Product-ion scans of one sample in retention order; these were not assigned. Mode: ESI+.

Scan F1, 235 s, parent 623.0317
strong (>30%): 540.0040 623.0315 477.9851
medium (5-30%): 558.0156 475.9893 393.9638 455.9835 413.9700 331.9434 415.9667 541.0055 229.1374 457.9803 351.9515

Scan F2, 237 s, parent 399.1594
strong (>30%): 266.1142 185.0502
medium (5-30%): 267.1175 213.0473 248.1024 167.0375 195.0352
weak (<5%): 186.0541 249.1046 214.0517 325.1298 268.1191 294.1109

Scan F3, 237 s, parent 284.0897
strong (>30%): 185.0500 167.0378
medium (5-30%): 238.0809 213.0472 186.0534 195.0347 140.0229 168.0405
weak (<5%): 239.0836 214.0503

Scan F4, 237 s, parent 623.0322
strong (>30%): 540.0035 623.0314 273.1206 183.1282 477.9855 211.1257 301.1173 558.0147
medium (5-30%): 393.9632 475.9898 455.9829 326.1971 413.9699 398.1753

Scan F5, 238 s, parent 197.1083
strong (>30%): 154.0487 124.0835 70.0295 98.0280 197.1078 169.1111
medium (5-30%): 141.1122 153.0412 100.0444 72.0455 180.0805 98.9446 116.9568 155.0520

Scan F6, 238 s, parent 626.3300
strong (>30%): 273.1208 183.1280 301.1177 211.1255
medium (5-30%): 206.0373 398.1754 188.0248 274.1238 623.0320 116.0419 326.1964 302.1205 70.0292 229.1380

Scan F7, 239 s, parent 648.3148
strong (>30%): 648.3124
medium (5-30%): 551.2574 505.2489 229.1370 438.1699 552.2599 348.1807
weak (<5%): 645.2717 244.1123 251.1214 211.1253 297.1237 70.0289 183.1272

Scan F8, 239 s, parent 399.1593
strong (>30%): 266.1148 185.0502
medium (5-30%): 325.1300 258.0468 267.1171 213.0487 326.1344 248.1049 167.0379 195.0379 353.1310 70.0293 214.0522 231.1080

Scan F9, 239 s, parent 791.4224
strong (>30%): 229.1377 325.1297 353.1265 183.1282
medium (5-30%): 450.1853 211.1250 439.2850 230.1408 354.1319 326.1344 244.1137 563.2695 70.0292 261.1097

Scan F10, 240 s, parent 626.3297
strong (>30%): 273.1207 183.1280 301.1174 211.1254
medium (5-30%): 206.0370 623.0312 398.1749 188.0248 274.1234 116.0417 326.1965 302.1204 70.0289 184.1313

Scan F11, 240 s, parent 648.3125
strong (>30%): 648.3130
medium (5-30%): 551.2563 324.0858 505.2505 296.0918 438.1682 229.1375 552.2601 217.1000 348.1796
weak (<5%): 244.1129 70.0290 183.1283 251.1212

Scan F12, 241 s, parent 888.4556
strong (>30%): 383.2210 229.1376
medium (5-30%): 359.1511 384.2255 286.1631 155.0578 70.0291 230.1412 506.2247 337.2133
weak (<5%): 244.1121 360.1543 326.1973 344.1722

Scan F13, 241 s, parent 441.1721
strong (>30%): 280.1312
medium (5-30%): 185.0501 213.0475 266.1145 281.1342 167.0372 195.0353 308.1279 296.0899
weak (<5%): 267.1167 186.0544 214.0504 262.1201 212.0634

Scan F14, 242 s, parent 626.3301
strong (>30%): 273.1213 623.0317 183.1281 301.1178 211.1254
medium (5-30%): 206.0372 188.0251 398.1738 624.0343 116.0418 274.1238 229.1373 70.0291 541.0081

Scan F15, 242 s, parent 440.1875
strong (>30%): 280.1310
medium (5-30%): 185.0496 281.1343 213.0472 167.0375 266.1136 308.1263 195.0359
weak (<5%): 214.0503 212.0639 262.1187 186.0540 296.0892 282.1360

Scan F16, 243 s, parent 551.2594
strong (>30%): 280.1312 308.1281
medium (5-30%): 281.1341 244.1136 309.1307 213.0476 185.0495 147.0517 264.0984
weak (<5%): 167.0375 282.1379 195.0361 292.0947

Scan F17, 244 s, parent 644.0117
strong (>30%): 287.1740 288.1756
medium (5-30%): 183.1273 116.0417 229.1377 211.1264 315.1700 344.1720 535.2432 316.1741 70.0292 455.2605 583.3256 644.0087

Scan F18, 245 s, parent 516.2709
strong (>30%): 184.1852 136.0496 227.0856
medium (5-30%): 199.0872 185.1885 296.1114 250.1026 233.0756 278.0999 209.1707 137.0528 314.1229 87.0224 397.1657

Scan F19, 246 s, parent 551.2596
strong (>30%): 280.1311 308.1273
medium (5-30%): 281.1340 244.1129 309.1312 213.0478 185.0501 147.0513
weak (<5%): 264.0990 195.0346 167.0371

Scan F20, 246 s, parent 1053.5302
strong (>30%): 1053.5297 535.2449
medium (5-30%): 535.7473 1031.5488 536.2474 1032.5452
weak (<5%): 1025.4673 1014.5192 1015.5294 997.4941 995.4547 536.7471 229.1373 1026.4658

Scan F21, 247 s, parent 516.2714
strong (>30%): 136.0493 184.1852
medium (5-30%): 227.0857 70.0290 278.1013 199.0870 245.0975 233.0745 87.0219 185.1870 209.1707 397.1650 250.1024 116.0411

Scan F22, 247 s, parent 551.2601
strong (>30%): 280.1311
medium (5-30%): 308.1291 281.1343 549.3713 549.3240 244.1122 213.0479 309.1290 229.1370 548.3592 70.0294
weak (<5%): 227.0856 326.1960 436.2289

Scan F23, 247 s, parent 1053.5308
strong (>30%): 1053.5282
medium (5-30%): 535.2457 535.7438 229.1386 383.2221
weak (<5%): 244.1121 326.2009 344.1702 211.1252 536.2510 227.0878 245.0998 183.1266 1014.5212

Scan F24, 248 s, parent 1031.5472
strong (>30%): 1031.5471 1014.5216 997.4915 1015.5218 1013.5381
medium (5-30%): 998.5046 996.5161 229.1377 995.5282 1016.5216 227.0858 754.4421 314.1231 344.1733

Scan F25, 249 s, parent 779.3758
strong (>30%): 308.1279 280.1312
medium (5-30%): 309.1309 472.2353 226.1017 281.1358 355.1541
weak (<5%): 229.1379 473.2397 357.1671

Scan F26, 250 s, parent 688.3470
strong (>30%): 335.1399 363.1358 183.1278 211.1254
medium (5-30%): 336.1429 326.1967 268.0567 364.1397 460.1950 229.1374 116.0420 212.1273
weak (<5%): 327.1974 70.0297

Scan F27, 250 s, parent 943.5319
strong (>30%): 423.3556 441.3673 424.3604 442.3711
medium (5-30%): 140.9926 203.1596 599.3945 405.3442 217.1769 147.0403 159.0044 129.0278 233.1723 207.1550

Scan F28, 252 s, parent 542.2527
strong (>30%): 542.2524
medium (5-30%): 533.2463 533.7488 520.2401 528.2551 520.7404 534.2476
weak (<5%): 527.2481 511.2363 511.7332 528.7563 524.2431 527.7455 524.7404

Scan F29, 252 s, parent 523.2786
strong (>30%): 198.2017 136.0491
medium (5-30%): 227.0854 278.0992 199.2042 199.0879 233.0748 397.1640 314.1237 296.1115 87.0212 137.0522 415.1747 432.2024

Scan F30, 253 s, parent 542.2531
strong (>30%): 542.2526
medium (5-30%): 533.2470 533.7477 520.2400 520.7416 528.2542 534.2491
weak (<5%): 511.2360 528.7546 511.7346 527.2479 527.7478 524.7427 519.7432

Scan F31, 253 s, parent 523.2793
strong (>30%): 198.2021 136.0494 227.0852
medium (5-30%): 199.0879 199.2053 233.0766 278.0995 250.1044 314.1222 397.1655 137.0528 87.0224 296.1128 70.0287

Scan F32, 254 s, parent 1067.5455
strong (>30%): 1067.5442 542.2536 542.7548
medium (5-30%): 543.2569 1045.5621 1028.5402 1046.5677
weak (<5%): 1039.4845 1029.5433 1011.5098 543.7590 1065.0372 1040.4856 1027.5518

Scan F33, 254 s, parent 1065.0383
strong (>30%): 542.2533 542.7546 1045.5634
medium (5-30%): 1046.5681 1028.5387 543.2563 1065.0383 1029.5361 1011.5099 1039.4858 1047.5670 1027.5503 1010.5242
weak (<5%): 1012.5170

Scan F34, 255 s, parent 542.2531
strong (>30%): 542.2524
medium (5-30%): 533.2457 533.7477 520.2400 528.2542 520.7421 534.2469
weak (<5%): 528.7581 511.2341 527.2455 511.7328 524.7369 521.2428 524.2396

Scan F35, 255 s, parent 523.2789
strong (>30%): 198.2021 136.0495
medium (5-30%): 227.0860 199.2057 280.1324 70.0297 314.1222 296.1124 278.0966 199.0882 223.1874 397.1684 521.3401 233.0757

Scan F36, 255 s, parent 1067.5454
strong (>30%): 1067.5450 542.2533
medium (5-30%): 542.7552 543.2585 1045.5632
weak (<5%): 1039.4807 1028.5404 1046.5674 1029.5441 1011.5009 543.7570 229.1383 1027.5537 1010.4883

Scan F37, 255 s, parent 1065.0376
strong (>30%): 542.2538 542.7545
medium (5-30%): 1045.5648 543.2539 1046.5613 1028.5461 229.1365 1011.5074 1065.0344 344.1716 1029.5345 1012.5176 1039.4965 1027.5482

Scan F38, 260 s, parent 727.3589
strong (>30%): 374.1530 183.1283 211.1251 402.1482
medium (5-30%): 375.1556 326.1963 403.1520 116.0420 307.0706 212.1288 229.1378 499.2054
weak (<5%): 70.0290 184.1310

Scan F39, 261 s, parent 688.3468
strong (>30%): 335.1402 183.1282 363.1363 211.1254 268.0574
medium (5-30%): 336.1432 326.1966 364.1393 116.0420 460.1927 212.1290 250.0455 229.1384 70.0290

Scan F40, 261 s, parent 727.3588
strong (>30%): 374.1531 402.1484 211.1257 183.1283
medium (5-30%): 375.1563 326.1965 307.0704 403.1513 116.0411 212.1295 499.2052 229.1377 327.2003
weak (<5%): 184.1296

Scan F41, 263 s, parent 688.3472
strong (>30%): 335.1400 183.1282 363.1363 211.1254 268.0573
medium (5-30%): 336.1432 326.1963 364.1391 116.0420 460.1927 250.0459 229.1373 212.1278 184.1309

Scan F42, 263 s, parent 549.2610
strong (>30%): 549.2609
medium (5-30%): 540.2570 540.7560 527.2482 527.7484 541.2568 535.2632 518.2439 535.7646
weak (<5%): 547.3578 518.7432 534.2559 531.2510 534.7584

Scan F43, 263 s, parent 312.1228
strong (>30%): 185.0503 167.0375 266.1142
medium (5-30%): 213.0473 248.1017 186.0535 168.0411 195.0350 267.1190
weak (<5%): 140.0243 181.0553 249.1070 214.0517 194.0519

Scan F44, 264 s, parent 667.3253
strong (>30%): 264.0988 292.0952
medium (5-30%): 293.0980 265.1018
weak (<5%): 213.0477 185.0511 549.2609 294.1014 229.1373 266.1051

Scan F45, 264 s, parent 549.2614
strong (>30%): 549.2602
medium (5-30%): 540.2543 540.7556 527.2487 541.2556 527.7502 535.2628 547.3592
weak (<5%): 518.2402 535.7656 518.7444 534.2564 528.2499 531.7502

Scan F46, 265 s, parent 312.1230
strong (>30%): 185.0500 167.0374 266.1145
medium (5-30%): 213.0470 248.1019 195.0355 186.0531 168.0407 267.1174
weak (<5%): 140.0235 181.0545 214.0490 249.1059 194.0512

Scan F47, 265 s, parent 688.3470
strong (>30%): 335.1399 183.1278 363.1352 211.1254 268.0593
medium (5-30%): 336.1437 364.1411 116.0420 326.1966 549.2602 229.1392 184.1307 549.7579 337.1467

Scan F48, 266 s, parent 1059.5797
strong (>30%): 1059.5785 1042.5546 1025.5316 1043.5569 1041.5641
medium (5-30%): 1024.5508 1026.5288 1023.5596 1044.5544 1007.5194 227.0858 1027.5365 782.4654 645.3938

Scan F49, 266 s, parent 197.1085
strong (>30%): 154.0493 98.0285 197.1078 124.0840 169.1115 70.0291
medium (5-30%): 153.0417 141.1124 155.0498 100.0434 152.0828
weak (<5%): 72.0439 180.0817 124.9915

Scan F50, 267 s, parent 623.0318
strong (>30%): 540.0040 623.0319 477.9858
medium (5-30%): 558.0151 393.9630 455.9821 475.9897 331.9442 415.9657 413.9698 351.9512 541.0074 289.9309 457.9806

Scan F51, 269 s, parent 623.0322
strong (>30%): 540.0038 623.0316 477.9843 558.0144
medium (5-30%): 393.9626 475.9899 455.9812 413.9703 415.9648 331.9443 541.0062 351.9522 289.9307 457.9787

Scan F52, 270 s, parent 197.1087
strong (>30%): 154.0492 98.0283 70.0292 197.1087 169.1107 124.0851
medium (5-30%): 153.0421 141.1125 72.0456 155.0526 100.0435 195.0920 180.0800 152.0825

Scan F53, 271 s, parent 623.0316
strong (>30%): 540.0042 623.0321 477.9851 558.0158
medium (5-30%): 393.9625 475.9886 455.9812 413.9704 331.9436 415.9659 351.9507 541.0074 289.9318 457.9785

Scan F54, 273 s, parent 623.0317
strong (>30%): 540.0043 623.0317 477.9849 558.0146
medium (5-30%): 393.9633 475.9902 455.9818 413.9716 415.9653 331.9433 351.9512 541.0074 457.9792 289.9310

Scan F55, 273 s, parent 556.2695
strong (>30%): 556.2690
medium (5-30%): 547.2669 547.7662 542.2714 534.2565 140.0420 534.7601 548.2656 525.2508
weak (<5%): 229.1371 360.1803 263.1252 541.7630 541.2641

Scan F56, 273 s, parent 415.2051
strong (>30%): 119.0572
medium (5-30%): 120.0600 135.0543 107.0558
weak (<5%): 91.0208 117.0405 133.0383 111.0140

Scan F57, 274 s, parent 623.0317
strong (>30%): 540.0032 623.0308 477.9854 558.0144
medium (5-30%): 393.9630 475.9889 455.9832 413.9702 415.9664 331.9438 541.0059 351.9508 289.9300 269.9228

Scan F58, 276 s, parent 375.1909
strong (>30%): 358.1870 375.1903 343.1630
medium (5-30%): 359.1902 211.0600 344.1653 319.1243 179.0303 302.1208 360.1861 195.0640
weak (<5%): 154.9920 345.1635 287.0963

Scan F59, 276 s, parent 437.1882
strong (>30%): 437.1888 397.1731
medium (5-30%): 398.1755 415.1851
weak (<5%): 303.1087 399.1743 435.2660 166.9983 400.1708 130.9715 148.9885 416.1894 299.2481

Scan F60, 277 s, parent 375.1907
strong (>30%): 358.1871 375.1902 343.1630 359.1907
medium (5-30%): 211.0603 344.1655 319.1260 179.0320 302.1223 360.1870 154.9923 195.0650
weak (<5%): 345.1606 287.0974

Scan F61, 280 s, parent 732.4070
strong (>30%): 226.1008 136.0492 115.0576 384.2659 644.0103 102.0240 254.2319
medium (5-30%): 356.2708 732.4089 540.7663 198.1033 70.0288 231.0796 389.1756

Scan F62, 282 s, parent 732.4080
strong (>30%): 226.1009 136.0497 115.0580 644.0113 102.0241 384.2678
medium (5-30%): 254.2319 356.2686 70.0290 101.0400 732.4011 86.0633 169.0737 198.1039

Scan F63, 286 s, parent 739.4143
strong (>30%): 644.0112 226.1009 136.0498 115.0581 398.2820 102.0237 739.4156
medium (5-30%): 540.7681 268.2481 370.2888 645.0095 198.1053 389.1749 399.2853

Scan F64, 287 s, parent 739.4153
strong (>30%): 226.1008 115.0581 136.0490 644.0121 398.2837 268.2486 102.0245 739.4155
medium (5-30%): 540.7689 370.2883 70.0287 231.0805 86.0635 541.2695

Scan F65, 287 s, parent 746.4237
strong (>30%): 226.1014 115.0575 384.2664 136.0494 102.0244 746.4221 554.7837
medium (5-30%): 254.2328 356.2707 555.2875 389.1761 198.1040 231.0802 620.3100

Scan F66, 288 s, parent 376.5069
strong (>30%): 255.2168
medium (5-30%): 256.2191 148.9868 223.0298 130.9743 320.2428 374.3170 167.0005
weak (<5%): 358.1871 184.9679 166.9547 112.9612 211.1264 175.0676

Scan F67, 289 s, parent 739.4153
strong (>30%): 644.0113 226.1005 136.0501 115.0582 102.0241 398.2854 268.2499 739.4153
medium (5-30%): 70.0296 645.0163 370.2880 540.7661 389.1798 249.1443

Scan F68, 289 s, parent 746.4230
strong (>30%): 226.1002 115.0579 136.0492 384.2686
medium (5-30%): 254.2343 102.0246 198.1031 554.7848 356.2730 555.2874 70.0294 746.4267 231.0791 398.2842

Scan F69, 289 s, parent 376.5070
strong (>30%): 255.2168
medium (5-30%): 256.2198 374.3162 223.0311
weak (<5%): 148.9869 130.9738 320.2478

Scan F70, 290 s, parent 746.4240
strong (>30%): 226.1017 115.0573 136.0494 102.0246
medium (5-30%): 554.7865 746.4246 70.0289 198.1032 555.2834 384.2687 254.2312 389.1711 356.2699 231.0826

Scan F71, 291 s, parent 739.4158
strong (>30%): 644.0107
medium (5-30%): 645.0148 226.1006 115.0584 398.2832 136.0496 115.0079 102.0249 268.2511 169.0738 739.4173 198.1048 389.1766 380.2696

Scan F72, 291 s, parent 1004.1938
strong (>30%): 344.1460
medium (5-30%): 212.0841 327.1213 345.1484 1004.1968 644.2567 247.0865 328.1219
weak (<5%): 213.0855 509.1711 346.1552 530.2142 301.1015 510.1625

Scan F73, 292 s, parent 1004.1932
strong (>30%): 344.1467
medium (5-30%): 327.1190 345.1490 212.0852 247.0862 1004.1976 509.1678 644.2613
weak (<5%): 133.0358 184.0864 743.3315 328.1194 362.0937 1001.5010

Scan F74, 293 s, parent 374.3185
strong (>30%): 255.2173
medium (5-30%): 130.9749 256.2198 148.9873 223.0301 112.9621
weak (<5%): 167.0018 374.3175 187.0091

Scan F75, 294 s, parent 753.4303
strong (>30%): 226.1015 398.2822 115.0574 136.0497 554.7847 268.2492
medium (5-30%): 102.0241 370.2880 344.1470 753.4280 231.0807 389.1745 70.0293 555.2841

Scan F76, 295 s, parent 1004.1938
strong (>30%): 344.1471
medium (5-30%): 212.0837 327.1186 345.1473 1004.1934 247.0886
weak (<5%): 509.1641 998.5182 608.2252 129.0762 743.3314 310.0904 644.2619 344.0818

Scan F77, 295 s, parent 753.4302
strong (>30%): 226.1003 115.0578 398.2828 344.1482 554.7832
medium (5-30%): 136.0492 102.0238 753.4307 86.0635 231.0805 70.0290 389.1746 268.2501 198.1051

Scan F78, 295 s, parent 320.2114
strong (>30%): 120.0523
medium (5-30%): 166.0639 121.0551 103.0236
weak (<5%): 149.0348 130.9750 148.9854 131.0252 136.9054

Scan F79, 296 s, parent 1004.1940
strong (>30%): 344.1468
medium (5-30%): 327.1213 345.1503 1004.1891 212.0842 509.1719
weak (<5%): 247.0873 530.2216 120.0515 1001.4227 346.1541 301.1042 644.2634 133.0359

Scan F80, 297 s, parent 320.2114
strong (>30%): 120.0525
medium (5-30%): 166.0627 121.0568 103.0229
weak (<5%): 131.0226 130.9744 149.0346 148.9874 228.9521 246.9692

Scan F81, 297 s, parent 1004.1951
strong (>30%): 344.1463
medium (5-30%): 345.1488 327.1206 212.0857 1004.1962 247.0892
weak (<5%): 509.1668 328.1246 608.2391 1001.4078 150.9841 644.2601 213.0845 1002.4182

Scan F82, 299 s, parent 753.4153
strong (>30%): 344.1473 327.1197
medium (5-30%): 212.0841 226.1008 102.0262 133.0348 362.0905 70.0298 247.0915 301.1057 310.0886 169.0024 120.0537 129.0745

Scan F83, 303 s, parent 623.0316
strong (>30%): 540.0040 623.0309 477.9848 558.0158
medium (5-30%): 393.9631 475.9899 455.9821 413.9694 415.9675 331.9444 541.0056 289.9301 351.9503 457.9776

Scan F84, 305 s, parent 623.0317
strong (>30%): 540.0037 623.0322 477.9849 558.0143
medium (5-30%): 393.9637 475.9897 455.9839 413.9701 331.9440 415.9659 351.9516 541.0075 289.9298 457.9799

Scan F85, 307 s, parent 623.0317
strong (>30%): 540.0034 623.0314 477.9857 558.0150
medium (5-30%): 393.9634 475.9888 455.9826 413.9701 415.9659 331.9438 351.9500 541.0067 457.9787 289.9299

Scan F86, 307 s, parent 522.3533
strong (>30%): 184.0524
medium (5-30%): 104.0768 185.0555 86.0631 522.3533 124.9717
weak (<5%): 504.3393 258.0939 339.2782

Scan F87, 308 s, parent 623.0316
strong (>30%): 540.0041 623.0316 477.9849 558.0146
medium (5-30%): 393.9628 475.9896 455.9834 413.9708 415.9660 331.9445 541.0065 351.9503 289.9305 457.9785

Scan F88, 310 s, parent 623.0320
strong (>30%): 540.0039 623.0317 477.9847 558.0137
medium (5-30%): 393.9638 475.9889 455.9817 413.9704 415.9660 331.9429 541.0076 351.9502 289.9310 457.9791

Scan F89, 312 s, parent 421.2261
strong (>30%): 421.2274 321.1328 130.9743 146.9568 419.1782 148.9878 221.0376
medium (5-30%): 203.0230 166.9993 112.9612 419.2319 393.9618 322.1314 211.1275

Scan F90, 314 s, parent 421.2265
strong (>30%): 421.2246 321.1311 130.9748 148.9871 146.9575 419.1779 167.0003
medium (5-30%): 221.0393 322.1357 211.1236 351.9481 285.1003 98.9451 187.0071

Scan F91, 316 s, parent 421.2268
strong (>30%): 130.9744 148.9866 362.2570 166.9981
medium (5-30%): 112.9617 211.1250 421.2213 86.9402 321.1336 223.0324 274.9205 419.1713 97.0713 331.9406

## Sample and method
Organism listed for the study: Skin microbe isolates
Acquired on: impact HD
Setting: human skin isolate
Material: culture extract of skin isolate
Extract: SPE HLB, 100% MeOH elution
Medium: TSB
Study: Human Skin Microbiome Isolates
